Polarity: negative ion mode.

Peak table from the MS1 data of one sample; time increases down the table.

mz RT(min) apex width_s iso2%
162.988 19.18 1.3e1 5 -
677.619 19.18 3.6e0 5 -
159.896 19.19 9.1e0 4 -
307.862 19.20 1.1e1 3 -
570.704 19.20 5.1e0 6 -
105.933 19.21 5.1e0 11 -
352.848 19.22 1.1e1 4 -
673.656 19.23 3.0e0 3 -
421.812 19.23 3.0e0 5 -
175.863 19.25 3.0e0 5 -
117.934 19.25 3.0e0 4 -
323.911 19.25 2.0e0 3 -
118.992 19.25 7.1e0 4 -
152.896 19.26 6.1e0 3 -
101.942 19.27 1.0e1 6 -
105.937 19.27 6.1e0 6 -
156.900 19.27 6.1e0 5 -
148.898 19.27 2.0e0 6 -
102.951 19.28 3.5e1 10 -
100.932 19.28 5.1e0 6 -
350.855 19.28 5.1e0 4 -
229.029 19.28 3.0e0 5 -
263.877 19.29 1.1e1 6 -
210.949 19.29 6.1e0 3 -
162.894 19.30 1.4e1 3 -
160.899 19.30 9.8e0 2 -
145.933 19.30 9.1e0 3 -
497.742 19.31 2.0e0 4 -
164.896 19.31 9.1e0 10 -
537.706 19.31 4.1e0 6 -
401.843 19.31 3.0e0 4 -
116.931 19.33 1.7e1 3 -
179.938 19.33 2.0e0 3 -
118.988 19.34 6.1e0 5 -
118.941 19.35 3.0e0 5 -
147.896 19.35 2.0e0 3 -
178.980 19.36 1.2e1 3 -
100.933 19.36 8.1e0 3 -
162.988 19.36 1.7e1 7 -
146.885 19.36 6.1e0 4 -
